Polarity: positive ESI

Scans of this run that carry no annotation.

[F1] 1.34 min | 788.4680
pico m/z 70.0689, int. 14 / pico m/z 84.0485, int. 10
pico m/z 84.0854, int. 8 / pico m/z 86.1012, int. 8
pico m/z 91.0593, int. 3 / pico m/z 101.0754, int. 3
pico m/z 102.0586, int. 8 / pico m/z 115.0918, int. 25
pico m/z 136.0808, int. 27 / pico m/z 153.1448, int. 11
pico m/z 154.1285, int. 50 / pico m/z 198.1319, int. 11
pico m/z 199.1505, int. 100 / pico m/z 200.1534, int. 7
pico m/z 202.0945, int. 3 / pico m/z 226.1270, int. 36
pico m/z 227.1347, int. 4 / pico m/z 229.1580, int. 3
pico m/z 246.1317, int. 3 / pico m/z 247.1181, int. 6
pico m/z 249.1684, int. 3 / pico m/z 254.2481, int. 3
pico m/z 274.1311, int. 3 / pico m/z 310.1868, int. 9
pico m/z 389.1934, int. 4 / pico m/z 546.4035, int. 3
pico m/z 564.4151, int. 5 / pico m/z 745.4896, int. 3

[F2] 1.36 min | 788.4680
pico m/z 70.0699, int. 21 / pico m/z 84.0507, int. 19
pico m/z 84.0850, int. 8 / pico m/z 86.1002, int. 12
pico m/z 102.0592, int. 8 / pico m/z 115.0916, int. 25
pico m/z 136.0803, int. 37 / pico m/z 137.0856, int. 6
pico m/z 140.1101, int. 7 / pico m/z 153.1437, int. 12
pico m/z 154.1263, int. 48 / pico m/z 185.1335, int. 6
pico m/z 198.1293, int. 21 / pico m/z 199.1514, int. 100
pico m/z 200.1541, int. 9 / pico m/z 226.1245, int. 51
pico m/z 227.1131, int. 5 / pico m/z 227.1337, int. 11
pico m/z 229.1636, int. 6 / pico m/z 245.1355, int. 5
pico m/z 246.1334, int. 6 / pico m/z 247.1131, int. 7
pico m/z 249.1670, int. 7 / pico m/z 264.1408, int. 7
pico m/z 310.1820, int. 8 / pico m/z 389.2026, int. 5
pico m/z 565.4203, int. 5 / pico m/z 579.8382, int. 5

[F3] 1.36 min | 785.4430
pico m/z 70.0691, int. 21 / pico m/z 83.0869, int. 5
pico m/z 84.0480, int. 31 / pico m/z 86.1002, int. 8
pico m/z 91.0582, int. 5 / pico m/z 102.0593, int. 58
pico m/z 115.0917, int. 8 / pico m/z 136.0804, int. 41
pico m/z 140.1122, int. 71 / pico m/z 141.1121, int. 7
pico m/z 154.1283, int. 6 / pico m/z 181.1050, int. 4
pico m/z 185.1343, int. 100 / pico m/z 186.1360, int. 9
pico m/z 199.1514, int. 13 / pico m/z 226.1249, int. 14
pico m/z 268.2694, int. 11 / pico m/z 454.2193, int. 17
pico m/z 529.2627, int. 7 / pico m/z 543.2667, int. 9
pico m/z 567.2979, int. 15 / pico m/z 592.3496, int. 5
pico m/z 647.3567, int. 5 / pico m/z 651.3225, int. 5
pico m/z 696.3577, int. 5 / pico m/z 730.3646, int. 11
pico m/z 776.9426, int. 6 / pico m/z 785.4334, int. 12

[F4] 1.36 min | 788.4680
pico m/z 70.0685, int. 24 / pico m/z 72.0859, int. 6
pico m/z 84.0493, int. 13 / pico m/z 86.0987, int. 9
pico m/z 102.0600, int. 8 / pico m/z 115.0908, int. 30
pico m/z 136.0811, int. 42 / pico m/z 140.1138, int. 11
pico m/z 153.1406, int. 13 / pico m/z 154.1283, int. 50
pico m/z 198.1339, int. 9 / pico m/z 199.1508, int. 100
pico m/z 200.1533, int. 7 / pico m/z 202.0948, int. 6
pico m/z 226.1267, int. 61 / pico m/z 227.1292, int. 9
pico m/z 229.1662, int. 11 / pico m/z 247.1147, int. 9
pico m/z 254.2511, int. 6 / pico m/z 261.1356, int. 5
pico m/z 263.1577, int. 6 / pico m/z 264.1489, int. 7
pico m/z 310.1846, int. 13 / pico m/z 315.1648, int. 7
pico m/z 363.2059, int. 5 / pico m/z 564.4066, int. 5
pico m/z 582.4208, int. 9 / pico m/z 628.2983, int. 7

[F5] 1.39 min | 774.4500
pico m/z 70.0680, int. 18 / pico m/z 84.0496, int. 5
pico m/z 86.1020, int. 8 / pico m/z 91.0591, int. 4
pico m/z 101.0754, int. 3 / pico m/z 102.0574, int. 7
pico m/z 115.0909, int. 18 / pico m/z 119.0546, int. 4
pico m/z 136.0802, int. 25 / pico m/z 137.0809, int. 7
pico m/z 140.1125, int. 37 / pico m/z 141.1119, int. 5
pico m/z 185.1343, int. 100 / pico m/z 186.1378, int. 10
pico m/z 198.1268, int. 6 / pico m/z 202.0946, int. 4
pico m/z 209.0980, int. 3 / pico m/z 226.1274, int. 22
pico m/z 227.1284, int. 5 / pico m/z 233.1306, int. 3
pico m/z 247.1151, int. 5 / pico m/z 249.1658, int. 3
pico m/z 251.1384, int. 3 / pico m/z 268.2730, int. 4
pico m/z 296.1718, int. 8 / pico m/z 344.1761, int. 4
pico m/z 564.4125, int. 9 / pico m/z 745.4839, int. 3

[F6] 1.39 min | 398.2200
pico m/z 97.0803, int. 27 / pico m/z 109.0811, int. 3
pico m/z 115.0599, int. 3 / pico m/z 118.0698, int. 31
pico m/z 142.0711, int. 3 / pico m/z 143.0777, int. 3
pico m/z 144.0862, int. 9 / pico m/z 146.0652, int. 33
pico m/z 170.0658, int. 3 / pico m/z 188.0768, int. 7
pico m/z 211.1516, int. 100 / pico m/z 212.1526, int. 8
pico m/z 251.1496, int. 3 / pico m/z 269.1598, int. 3

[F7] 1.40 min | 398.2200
pico m/z 91.0595, int. 3 / pico m/z 97.0805, int. 24
pico m/z 109.0793, int. 2 / pico m/z 115.0580, int. 3
pico m/z 117.0696, int. 3 / pico m/z 118.0699, int. 26
pico m/z 119.0722, int. 2 / pico m/z 143.0776, int. 3
pico m/z 144.0850, int. 8 / pico m/z 146.0659, int. 35
pico m/z 147.0686, int. 3 / pico m/z 165.1445, int. 2
pico m/z 170.0652, int. 3 / pico m/z 188.0759, int. 7
pico m/z 211.1518, int. 100 / pico m/z 212.1552, int. 11

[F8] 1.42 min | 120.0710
pico m/z 65.0442, int. 6 / pico m/z 76.0326, int. 3
pico m/z 77.0427, int. 100 / pico m/z 78.0480, int. 5
pico m/z 80.0600, int. 2 / pico m/z 91.0582, int. 38
pico m/z 92.0622, int. 19 / pico m/z 94.0664, int. 2
pico m/z 102.0508, int. 4 / pico m/z 103.0592, int. 47
pico m/z 104.0510, int. 2 / pico m/z 104.0557, int. 7
pico m/z 104.0635, int. 6 / pico m/z 117.0663, int. 2
pico m/z 118.0710, int. 4

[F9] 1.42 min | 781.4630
pico m/z 70.0684, int. 23 / pico m/z 84.0498, int. 7
pico m/z 86.1003, int. 5 / pico m/z 102.0590, int. 12
pico m/z 115.0905, int. 29 / pico m/z 136.0809, int. 30
pico m/z 140.1127, int. 46 / pico m/z 185.1356, int. 100
pico m/z 186.1353, int. 12 / pico m/z 198.1302, int. 19
pico m/z 199.1210, int. 7 / pico m/z 199.1511, int. 11
pico m/z 202.0957, int. 6 / pico m/z 217.1375, int. 6
pico m/z 226.1275, int. 18 / pico m/z 227.1297, int. 13
pico m/z 229.1604, int. 13 / pico m/z 238.1068, int. 6
pico m/z 247.1171, int. 7 / pico m/z 249.1670, int. 9
pico m/z 254.2564, int. 6 / pico m/z 296.1652, int. 9
pico m/z 310.1165, int. 5 / pico m/z 326.1570, int. 5
pico m/z 356.1684, int. 5 / pico m/z 360.2061, int. 10
pico m/z 550.3934, int. 13 / pico m/z 578.2819, int. 5

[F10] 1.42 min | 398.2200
pico m/z 97.0803, int. 22 / pico m/z 98.0832, int. 2
pico m/z 109.0825, int. 4 / pico m/z 115.0551, int. 3
pico m/z 118.0697, int. 28 / pico m/z 119.0727, int. 3
pico m/z 143.0794, int. 4 / pico m/z 144.0865, int. 9
pico m/z 146.0664, int. 33 / pico m/z 147.0697, int. 3
pico m/z 170.0661, int. 5 / pico m/z 188.0780, int. 5
pico m/z 211.1519, int. 100 / pico m/z 212.1558, int. 13

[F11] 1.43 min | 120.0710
pico m/z 65.0406, int. 5 / pico m/z 77.0423, int. 100
pico m/z 77.0702, int. 4 / pico m/z 78.0469, int. 6
pico m/z 80.0528, int. 5 / pico m/z 91.0568, int. 50
pico m/z 91.0889, int. 2 / pico m/z 92.0479, int. 5
pico m/z 92.0599, int. 4 / pico m/z 92.0670, int. 2
pico m/z 93.0733, int. 2 / pico m/z 102.0529, int. 4
pico m/z 103.0579, int. 37 / pico m/z 104.0525, int. 2
pico m/z 106.0732, int. 2 / pico m/z 117.0647, int. 4

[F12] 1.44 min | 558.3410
pico m/z 70.0693, int. 4 / pico m/z 91.0607, int. 4
pico m/z 97.0844, int. 4 / pico m/z 142.0536, int. 20
pico m/z 155.1576, int. 7 / pico m/z 203.0592, int. 12
pico m/z 204.0934, int. 7 / pico m/z 211.1156, int. 5
pico m/z 263.1475, int. 25 / pico m/z 295.2298, int. 4
pico m/z 334.2762, int. 18 / pico m/z 353.2647, int. 5
pico m/z 360.2034, int. 5 / pico m/z 376.2923, int. 7
pico m/z 378.2711, int. 31 / pico m/z 379.2769, int. 12
pico m/z 396.2815, int. 39 / pico m/z 397.2883, int. 9
pico m/z 439.2831, int. 32 / pico m/z 440.2747, int. 5
pico m/z 457.2962, int. 42 / pico m/z 458.2943, int. 4
pico m/z 496.3365, int. 100 / pico m/z 497.3389, int. 36
pico m/z 498.3463, int. 6 / pico m/z 514.3146, int. 5
pico m/z 540.3261, int. 14 / pico m/z 558.3455, int. 61

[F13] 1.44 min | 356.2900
pico m/z 67.0560, int. 26 / pico m/z 69.0724, int. 10
pico m/z 74.0648, int. 98 / pico m/z 77.0415, int. 12
pico m/z 79.0582, int. 24 / pico m/z 81.0735, int. 43
pico m/z 83.0885, int. 11 / pico m/z 84.0475, int. 20
pico m/z 86.1008, int. 16 / pico m/z 90.0567, int. 10
pico m/z 91.0578, int. 14 / pico m/z 93.0654, int. 12
pico m/z 93.0744, int. 37 / pico m/z 95.0911, int. 31
pico m/z 102.0591, int. 100 / pico m/z 103.0620, int. 22
pico m/z 104.0635, int. 10 / pico m/z 107.0920, int. 16
pico m/z 109.1076, int. 10 / pico m/z 119.0781, int. 11
pico m/z 120.0703, int. 93 / pico m/z 121.1053, int. 26
pico m/z 123.1244, int. 12 / pico m/z 135.1246, int. 14
pico m/z 209.8774, int. 12 / pico m/z 212.1449, int. 9
pico m/z 227.8937, int. 9 / pico m/z 229.9066, int. 10

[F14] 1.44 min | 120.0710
pico m/z 65.0437, int. 3 / pico m/z 66.0435, int. 4
pico m/z 77.0431, int. 100 / pico m/z 77.1095, int. 4
pico m/z 77.8945, int. 4 / pico m/z 78.0448, int. 3
pico m/z 79.0553, int. 7 / pico m/z 91.0576, int. 50
pico m/z 92.0522, int. 8 / pico m/z 92.0594, int. 6
pico m/z 92.0631, int. 5 / pico m/z 93.0650, int. 4
pico m/z 95.0675, int. 3 / pico m/z 103.0574, int. 70
pico m/z 104.0640, int. 8 / pico m/z 105.0623, int. 3
pico m/z 116.0509, int. 14 / pico m/z 118.0726, int. 19

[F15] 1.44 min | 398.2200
pico m/z 80.0584, int. 3 / pico m/z 91.0568, int. 2
pico m/z 97.0804, int. 22 / pico m/z 98.0832, int. 2
pico m/z 109.0794, int. 3 / pico m/z 115.0563, int. 4
pico m/z 117.0617, int. 2 / pico m/z 117.0732, int. 3
pico m/z 118.0686, int. 28 / pico m/z 143.0727, int. 5
pico m/z 144.0869, int. 9 / pico m/z 146.0653, int. 35
pico m/z 146.1589, int. 2 / pico m/z 147.0710, int. 5
pico m/z 165.1468, int. 3 / pico m/z 170.0647, int. 2
pico m/z 188.0781, int. 6 / pico m/z 211.1513, int. 100
pico m/z 211.2222, int. 2 / pico m/z 212.1527, int. 17
pico m/z 269.1559, int. 3

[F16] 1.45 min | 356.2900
pico m/z 74.0641, int. 100 / pico m/z 77.0404, int. 7
pico m/z 79.0613, int. 11 / pico m/z 81.0691, int. 8
pico m/z 81.0766, int. 14 / pico m/z 84.0471, int. 20
pico m/z 85.0325, int. 9 / pico m/z 86.0561, int. 7
pico m/z 86.1001, int. 19 / pico m/z 90.0585, int. 6
pico m/z 91.0591, int. 8 / pico m/z 92.0613, int. 12
pico m/z 93.0743, int. 16 / pico m/z 94.0783, int. 7
pico m/z 95.0909, int. 20 / pico m/z 102.0591, int. 60
pico m/z 103.0587, int. 12 / pico m/z 107.0916, int. 6
pico m/z 118.0941, int. 9 / pico m/z 120.0699, int. 41
pico m/z 121.1065, int. 23 / pico m/z 128.1500, int. 6
pico m/z 182.0978, int. 6 / pico m/z 210.8883, int. 15
pico m/z 211.1536, int. 11 / pico m/z 211.8957, int. 6
pico m/z 235.0918, int. 7 / pico m/z 261.8990, int. 6

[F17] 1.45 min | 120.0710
pico m/z 50.0156, int. 4 / pico m/z 65.0391, int. 4
pico m/z 77.0414, int. 100 / pico m/z 78.0386, int. 9
pico m/z 78.0508, int. 5 / pico m/z 80.0573, int. 3
pico m/z 82.0527, int. 3 / pico m/z 85.0243, int. 12
pico m/z 89.0427, int. 3 / pico m/z 91.0590, int. 55
pico m/z 92.0599, int. 10 / pico m/z 93.0735, int. 4
pico m/z 96.0868, int. 4 / pico m/z 102.0489, int. 17
pico m/z 102.1248, int. 5 / pico m/z 103.0599, int. 41
pico m/z 104.0576, int. 3 / pico m/z 106.0683, int. 3
pico m/z 115.0620, int. 4 / pico m/z 117.0598, int. 3

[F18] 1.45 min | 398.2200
pico m/z 91.0601, int. 5 / pico m/z 97.0808, int. 27
pico m/z 109.0805, int. 3 / pico m/z 110.0904, int. 2
pico m/z 117.0719, int. 8 / pico m/z 118.0708, int. 35
pico m/z 135.0713, int. 2 / pico m/z 137.1199, int. 2
pico m/z 144.0845, int. 5 / pico m/z 146.0662, int. 45
pico m/z 147.0643, int. 2 / pico m/z 155.0916, int. 3
pico m/z 159.0978, int. 2 / pico m/z 166.1313, int. 3
pico m/z 170.0659, int. 6 / pico m/z 183.1613, int. 2
pico m/z 188.0771, int. 2 / pico m/z 200.1560, int. 2
pico m/z 211.1535, int. 100 / pico m/z 212.1543, int. 10
pico m/z 269.1562, int. 2

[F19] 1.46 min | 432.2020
pico m/z 91.0581, int. 3 / pico m/z 97.0805, int. 33
pico m/z 103.0581, int. 11 / pico m/z 107.0529, int. 3
pico m/z 115.0601, int. 3 / pico m/z 118.0699, int. 29
pico m/z 119.0739, int. 3 / pico m/z 131.0556, int. 6
pico m/z 142.0695, int. 4 / pico m/z 144.0865, int. 10
pico m/z 146.0650, int. 43 / pico m/z 147.0707, int. 2
pico m/z 170.0667, int. 4 / pico m/z 188.0782, int. 7
pico m/z 245.1372, int. 100 / pico m/z 246.1386, int. 13
pico m/z 303.1381, int. 2

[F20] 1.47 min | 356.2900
pico m/z 70.0696, int. 21 / pico m/z 74.0659, int. 91
pico m/z 77.0417, int. 11 / pico m/z 79.0570, int. 11
pico m/z 80.0615, int. 14 / pico m/z 81.0771, int. 14
pico m/z 84.0487, int. 19 / pico m/z 86.1014, int. 43
pico m/z 88.0739, int. 23 / pico m/z 91.0599, int. 30
pico m/z 93.0726, int. 61 / pico m/z 97.0808, int. 35
pico m/z 97.1065, int. 18 / pico m/z 102.0610, int. 54
pico m/z 103.0592, int. 70 / pico m/z 107.0546, int. 11
pico m/z 120.0703, int. 100 / pico m/z 122.1102, int. 15
pico m/z 131.0544, int. 11 / pico m/z 137.1116, int. 13
pico m/z 153.0736, int. 13 / pico m/z 167.0822, int. 14
pico m/z 171.0907, int. 13 / pico m/z 181.0856, int. 11
pico m/z 210.8802, int. 15 / pico m/z 211.1538, int. 22
pico m/z 227.9153, int. 15 / pico m/z 245.1293, int. 53

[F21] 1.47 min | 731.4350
pico m/z 70.0702, int. 16 / pico m/z 84.0486, int. 38
pico m/z 84.0848, int. 35 / pico m/z 86.1000, int. 26
pico m/z 102.0594, int. 18 / pico m/z 115.0923, int. 52
pico m/z 129.1071, int. 61 / pico m/z 136.0797, int. 100
pico m/z 141.1094, int. 26 / pico m/z 147.0817, int. 39
pico m/z 152.1109, int. 79 / pico m/z 153.1092, int. 13
pico m/z 155.1201, int. 14 / pico m/z 169.1017, int. 11
pico m/z 169.1394, int. 13 / pico m/z 202.0945, int. 14
pico m/z 203.1057, int. 13 / pico m/z 226.1279, int. 37
pico m/z 227.1169, int. 14 / pico m/z 244.1389, int. 100
pico m/z 247.1595, int. 15 / pico m/z 249.1710, int. 11
pico m/z 265.1307, int. 12 / pico m/z 265.2015, int. 16
pico m/z 269.1693, int. 14 / pico m/z 274.1716, int. 12
pico m/z 293.2002, int. 45 / pico m/z 620.3345, int. 18

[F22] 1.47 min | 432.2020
pico m/z 97.0804, int. 30 / pico m/z 98.0858, int. 2
pico m/z 103.0585, int. 11 / pico m/z 107.0538, int. 3
pico m/z 118.0700, int. 29 / pico m/z 131.0536, int. 7
pico m/z 143.0785, int. 4 / pico m/z 144.0860, int. 11
pico m/z 146.0656, int. 43 / pico m/z 147.0687, int. 3
pico m/z 170.0668, int. 4 / pico m/z 188.0792, int. 9
pico m/z 245.1366, int. 100 / pico m/z 246.1385, int. 14
pico m/z 303.1447, int. 3

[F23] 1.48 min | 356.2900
pico m/z 70.0680, int. 15 / pico m/z 74.0672, int. 26
pico m/z 79.0559, int. 16 / pico m/z 86.1022, int. 31
pico m/z 95.0904, int. 24 / pico m/z 96.0721, int. 12
pico m/z 97.0815, int. 100 / pico m/z 102.0595, int. 14
pico m/z 103.0602, int. 78 / pico m/z 107.0551, int. 29
pico m/z 120.0721, int. 43 / pico m/z 122.1092, int. 12
pico m/z 123.0975, int. 20 / pico m/z 130.0554, int. 14
pico m/z 136.1034, int. 14 / pico m/z 143.0768, int. 32
pico m/z 153.0716, int. 14 / pico m/z 154.1277, int. 21
pico m/z 156.1409, int. 22 / pico m/z 193.9480, int. 20
pico m/z 209.0900, int. 16 / pico m/z 211.1524, int. 53
pico m/z 211.8973, int. 40 / pico m/z 213.0627, int. 13
pico m/z 221.1375, int. 15 / pico m/z 244.1637, int. 14
pico m/z 245.1377, int. 87 / pico m/z 291.0992, int. 14

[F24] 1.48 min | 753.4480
pico m/z 70.0686, int. 43 / pico m/z 84.0487, int. 52
pico m/z 84.0851, int. 37 / pico m/z 86.1004, int. 23
pico m/z 91.0571, int. 11 / pico m/z 101.0770, int. 8
pico m/z 102.0588, int. 57 / pico m/z 115.0920, int. 73
pico m/z 129.1069, int. 57 / pico m/z 136.0808, int. 100
pico m/z 137.0816, int. 10 / pico m/z 169.1404, int. 9
pico m/z 198.1262, int. 13 / pico m/z 202.0959, int. 10
pico m/z 203.1074, int. 12 / pico m/z 226.1268, int. 81
pico m/z 231.1051, int. 20 / pico m/z 246.1322, int. 11
pico m/z 247.1171, int. 18 / pico m/z 249.1675, int. 33
pico m/z 264.1451, int. 11 / pico m/z 274.1257, int. 9
pico m/z 282.2892, int. 11 / pico m/z 326.1559, int. 8
pico m/z 344.1704, int. 8 / pico m/z 389.1909, int. 14
pico m/z 523.2670, int. 11 / pico m/z 620.3185, int. 16

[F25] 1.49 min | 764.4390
pico m/z 70.0700, int. 16 / pico m/z 84.0486, int. 59
pico m/z 84.0854, int. 55 / pico m/z 86.1010, int. 20
pico m/z 91.0584, int. 8 / pico m/z 102.0585, int. 100
pico m/z 115.0923, int. 21 / pico m/z 129.1076, int. 60
pico m/z 136.0811, int. 61 / pico m/z 154.1265, int. 8
pico m/z 199.1479, int. 13 / pico m/z 226.1263, int. 17
pico m/z 227.1243, int. 8 / pico m/z 283.2848, int. 9
pico m/z 454.2194, int. 32 / pico m/z 496.2646, int. 13
pico m/z 550.2712, int. 10 / pico m/z 558.7741, int. 8
pico m/z 559.2795, int. 7 / pico m/z 567.3027, int. 23
pico m/z 568.3097, int. 9 / pico m/z 583.2707, int. 8
pico m/z 595.3103, int. 12 / pico m/z 619.3596, int. 11
pico m/z 629.2906, int. 10 / pico m/z 692.2921, int. 9
pico m/z 720.3409, int. 9 / pico m/z 730.3759, int. 7

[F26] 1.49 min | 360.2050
pico m/z 70.0688, int. 7 / pico m/z 78.0383, int. 12
pico m/z 79.0580, int. 9 / pico m/z 97.0809, int. 100
pico m/z 98.0683, int. 7 / pico m/z 103.0588, int. 37
pico m/z 104.0641, int. 7 / pico m/z 105.0773, int. 6
pico m/z 107.0530, int. 21 / pico m/z 117.0763, int. 6
pico m/z 120.0893, int. 20 / pico m/z 123.0999, int. 11
pico m/z 130.0694, int. 25 / pico m/z 131.0572, int. 12
pico m/z 136.0637, int. 8 / pico m/z 141.0710, int. 7
pico m/z 144.0514, int. 7 / pico m/z 147.0345, int. 6
pico m/z 153.0723, int. 13 / pico m/z 155.0886, int. 7
pico m/z 166.1304, int. 7 / pico m/z 182.1021, int. 8
pico m/z 185.0695, int. 8 / pico m/z 199.1285, int. 7
pico m/z 211.1528, int. 25 / pico m/z 212.1529, int. 7
pico m/z 245.1380, int. 34 / pico m/z 323.2473, int. 6

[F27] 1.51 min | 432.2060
pico m/z 91.0575, int. 3 / pico m/z 97.0801, int. 27
pico m/z 103.0585, int. 10 / pico m/z 107.0537, int. 4
pico m/z 118.0700, int. 28 / pico m/z 131.0542, int. 5
pico m/z 143.0793, int. 3 / pico m/z 144.0868, int. 9
pico m/z 146.0652, int. 38 / pico m/z 147.0689, int. 4
pico m/z 170.0662, int. 2 / pico m/z 188.0771, int. 6
pico m/z 199.1299, int. 2 / pico m/z 245.1369, int. 100
pico m/z 246.1404, int. 13 / pico m/z 303.1450, int. 2

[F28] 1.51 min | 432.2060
pico m/z 91.0580, int. 4 / pico m/z 97.0802, int. 35
pico m/z 103.0589, int. 10 / pico m/z 107.0534, int. 4
pico m/z 118.0700, int. 29 / pico m/z 131.0546, int. 4
pico m/z 143.0781, int. 3 / pico m/z 144.0864, int. 15
pico m/z 146.0656, int. 45 / pico m/z 147.0698, int. 5
pico m/z 170.0670, int. 3 / pico m/z 188.0766, int. 8
pico m/z 199.1287, int. 2 / pico m/z 245.1369, int. 100
pico m/z 246.1410, int. 12

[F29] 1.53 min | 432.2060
pico m/z 79.0558, int. 3 / pico m/z 91.0585, int. 4
pico m/z 97.0806, int. 31 / pico m/z 98.0823, int. 2
pico m/z 103.0592, int. 13 / pico m/z 107.0551, int. 5
pico m/z 115.0581, int. 3 / pico m/z 118.0699, int. 23
pico m/z 131.0529, int. 7 / pico m/z 136.0670, int. 3
pico m/z 143.0794, int. 4 / pico m/z 144.0892, int. 7
pico m/z 146.0655, int. 38 / pico m/z 147.0656, int. 2
pico m/z 170.0660, int. 3 / pico m/z 188.0794, int. 7
pico m/z 245.1364, int. 100 / pico m/z 246.1398, int. 13
pico m/z 285.1424, int. 7

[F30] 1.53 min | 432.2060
pico m/z 91.0607, int. 3 / pico m/z 97.0797, int. 31
pico m/z 103.0588, int. 9 / pico m/z 104.0629, int. 2
pico m/z 107.0528, int. 6 / pico m/z 118.0699, int. 24
pico m/z 119.0725, int. 4 / pico m/z 131.0542, int. 5
pico m/z 142.0667, int. 2 / pico m/z 144.0860, int. 11
pico m/z 146.0654, int. 34 / pico m/z 147.0711, int. 2
pico m/z 170.0667, int. 3 / pico m/z 188.0778, int. 10
pico m/z 245.1370, int. 100 / pico m/z 246.1415, int. 15
pico m/z 285.1455, int. 8 / pico m/z 303.1322, int. 3
